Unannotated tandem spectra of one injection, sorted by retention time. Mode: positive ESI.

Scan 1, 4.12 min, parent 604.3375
strong (>30%): 147.076 226.118 248.123 340.161 453.247 555.314 556.315
medium (5-30%): 130.048 173.129 183.146 198.123 211.143 231.092 249.124 308.195 312.173 341.165 409.245 425.252 458.260 537.304 540.276

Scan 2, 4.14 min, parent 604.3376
strong (>30%): 147.075 226.117 248.122 340.161 453.245 555.313 556.319
medium (5-30%): 130.049 170.042 173.129 183.147 195.109 211.144 308.197 312.169 312.193 341.160 409.243 425.250 458.260 537.302 540.275

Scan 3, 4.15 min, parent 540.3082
strong (>30%): 200.137 215.137
medium (5-30%): 141.099 155.116 183.110 183.147 195.113 201.141 211.143 212.101 228.134 230.111 294.181 308.193 312.188 391.232 409.242 426.264 440.249 519.294 523.286 537.297

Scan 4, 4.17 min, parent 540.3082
strong (>30%): 200.140 215.137
medium (5-30%): 141.099 155.114 167.113 183.106 183.152 195.111 201.135 211.144 216.137 228.135 229.135 294.184 308.202 309.197 316.191 409.242 410.245 417.743 426.270 537.298

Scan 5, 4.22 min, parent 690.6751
strong (>30%): 428.212
medium (5-30%): 120.079 195.112 223.153 226.116 229.153 269.105 278.148 296.158 323.170 331.158 363.177 380.167 380.669 395.233 397.163 429.210 485.238 485.741 526.270 673.347 682.351

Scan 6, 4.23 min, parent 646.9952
strong (>30%): 120.079 226.116 230.112 235.114 244.124 266.121 278.147 331.161 341.175 363.177 419.721 428.211 468.247 567.292 616.824
medium (5-30%): 155.091 195.114 296.159 314.135 323.174 429.219 607.823

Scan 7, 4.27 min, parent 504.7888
strong (>30%): 226.118 230.112 339.201 468.245
medium (5-30%): 86.092 115.088 169.130 183.145 197.131 198.125 213.085 214.152 227.125 229.151 231.117 243.136 307.174 325.191 422.235 438.270 439.258 440.252

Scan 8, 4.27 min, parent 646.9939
strong (>30%): 120.079 195.113 216.097 217.085 226.119 235.119 266.123 278.144 296.157 323.169 331.159 341.185 363.175 395.223 405.718 428.215 573.320 616.833 617.335
medium (5-30%): 526.274 558.288 628.286

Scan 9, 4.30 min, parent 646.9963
strong (>30%): 120.078 226.117 235.120 266.125 278.149 296.159 331.161 363.179 428.216 616.827
medium (5-30%): 155.090 195.110 216.096 249.103 315.151 323.172 395.230 419.715 429.218 468.253 526.265 628.296

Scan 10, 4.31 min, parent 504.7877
strong (>30%): 183.087 184.074 229.094 230.107
medium (5-30%): 101.067 120.075 130.060 133.061 159.086 169.134 188.067 198.122 213.083 213.111 215.133 226.116 255.154 257.100 283.141 325.189 339.203 468.249

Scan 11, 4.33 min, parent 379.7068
strong (>30%): 199.105 217.130 227.102 245.126
medium (5-30%): 96.078 118.078 118.098 120.079 141.099 143.116 169.093 169.135 171.111 172.110 183.111 197.126 218.133 229.115 245.165 246.128 268.162 344.181

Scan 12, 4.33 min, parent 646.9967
strong (>30%): 120.082 195.112 266.127 296.161 323.170 331.160 363.175 395.226 419.713 428.214 429.216 644.304 645.304
medium (5-30%): 110.068 115.087 226.123 278.148 315.146 547.262 558.296 616.824 628.290

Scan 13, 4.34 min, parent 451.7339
strong (>30%): 120.078 154.157 211.176 215.139 229.155 350.132
medium (5-30%): 167.080 184.108 195.072 195.145 201.121 207.110 212.100 217.094 217.124 235.102 239.174 309.129 332.123 340.222 435.231 447.192

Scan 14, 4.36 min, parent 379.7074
strong (>30%): 199.106 217.133 245.128
medium (5-30%): 102.052 118.085 120.079 141.100 143.116 169.095 169.133 171.110 183.112 197.126 218.131 227.101 229.117 246.132 247.129 268.162 327.179 344.183
weak (<5%): 227.138

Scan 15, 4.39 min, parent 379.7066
strong (>30%): 199.105 217.132 227.103 245.129
medium (5-30%): 120.079 143.118 169.103 169.136 171.084 171.105 182.134 183.111 184.117 197.123 200.106 218.132 223.144 229.123 268.159 269.169 344.177 346.176

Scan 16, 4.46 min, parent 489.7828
strong (>30%): 173.127 226.116 229.153 326.204 340.160 453.244
medium (5-30%): 86.094 115.084 116.069 134.070 198.124 201.125 226.080 227.118 230.156 243.111 247.156 323.133 327.205 341.160 425.254 437.207

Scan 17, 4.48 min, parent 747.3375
strong (>30%): 244.163 747.337
medium (5-30%): 129.101 147.115 215.146 226.156 229.150 245.162 263.142 266.129 284.129 326.209 329.124 341.177 357.104 358.118 360.188 391.237 428.206 439.234 488.279 622.042

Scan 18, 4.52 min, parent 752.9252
strong (>30%): 215.137 340.160 453.242
medium (5-30%): 216.139 226.117 308.197 316.184 391.239 409.244 425.250 454.241 522.264 523.267 537.318 540.274 610.355 635.355 636.340 638.349 639.351 653.360 654.381

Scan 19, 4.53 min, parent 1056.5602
strong (>30%): 284.120 397.208 843.445 844.440 1056.552
medium (5-30%): 186.123 285.124 369.209 398.205 496.274 497.227 497.254 610.319 611.336 625.307 709.382 710.391 838.435 845.455 925.455 926.451 1039.537

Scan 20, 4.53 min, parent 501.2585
strong (>30%): 116.068 155.079 183.149 213.089 230.113 340.160
medium (5-30%): 120.083 136.075 173.124 186.096 199.147 201.124 215.134 217.132 226.121 231.116 261.121 301.190 337.230 348.187 399.204 447.232

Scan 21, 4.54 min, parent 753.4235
strong (>30%): 215.137 340.166
medium (5-30%): 198.126 216.136 226.116 230.114 316.183 341.150 391.232 409.237 425.256 426.254 453.244 454.246 540.282 620.340 636.340 638.334 643.833 653.351 654.358 654.406

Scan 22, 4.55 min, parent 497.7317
strong (>30%): 116.068 120.078 136.073 230.072 233.125 358.127
medium (5-30%): 137.074 185.054 226.078 230.111 231.081 244.085 247.100 248.074 261.116 276.129 279.129 328.121 341.114 359.112 443.157 488.161

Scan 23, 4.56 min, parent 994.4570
strong (>30%): 233.127 261.122 376.184 618.290 619.275 994.457
medium (5-30%): 262.124 279.131 358.134 359.121 377.186 488.175 489.267 505.202 506.192 590.301 591.280 601.261 602.247 620.275 878.399 879.396

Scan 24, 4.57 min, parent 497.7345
strong (>30%): 116.067 136.074 233.128 247.103
medium (5-30%): 120.080 133.059 185.052 211.142 226.083 229.154 230.071 231.062 244.089 248.085 261.122 279.133 313.110 327.134 341.105 358.134 359.124 488.170

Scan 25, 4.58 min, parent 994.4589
strong (>30%): 261.119 376.180 618.285 619.271
medium (5-30%): 233.125 262.120 279.132 358.128 359.120 377.182 460.181 488.172 489.267 505.201 506.184 574.244 590.298 591.265 601.249 620.267 878.404 879.365

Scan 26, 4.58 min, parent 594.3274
strong (>30%): 481.238 594.324
medium (5-30%): 183.147 334.169 435.233 482.244
weak (<5%): 136.073 155.079 211.143 212.101 215.132 229.151 230.105 235.106 278.145 300.119 317.146 326.206 337.224 365.212 382.173 483.262

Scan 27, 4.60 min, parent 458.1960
strong (>30%): 229.152
medium (5-30%): 141.098 154.049 183.155 202.046 230.155 341.242
weak (<5%): 99.988 107.081 110.068 114.059 120.074 145.098 184.154 201.018 262.137 286.160 290.144 295.141 330.147 360.206 388.723

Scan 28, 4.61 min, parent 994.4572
strong (>30%): 261.123 358.128 376.190 506.188 618.290 619.273 994.449
medium (5-30%): 230.074 233.132 245.118 359.097 359.130 377.186 489.258 505.206 507.256 590.284 591.297 601.266 602.259 620.278 879.400

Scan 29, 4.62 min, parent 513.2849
strong (>30%): 245.114 342.179 455.263
medium (5-30%): 120.080 126.053 167.116 171.147 181.095 195.110 199.143 209.093 217.132 227.102 233.163 246.118 343.179 358.211 427.269 456.266 472.287 486.266
weak (<5%): 218.134

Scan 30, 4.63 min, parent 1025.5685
strong (>30%): 583.322 781.452 827.422 828.427
medium (5-30%): 245.112 342.179 373.168 455.261 584.323 653.397 682.393 782.453 829.430
weak (<5%): 199.142 355.163 356.148 456.265 472.287 486.266 555.331 654.402 783.455

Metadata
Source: Staphylococcus aureus
Mass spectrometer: impact
Method: positive polarity, MS2
Strain: D592
Medium: RPMI + 10% LB
Time: 5.25 h
Study: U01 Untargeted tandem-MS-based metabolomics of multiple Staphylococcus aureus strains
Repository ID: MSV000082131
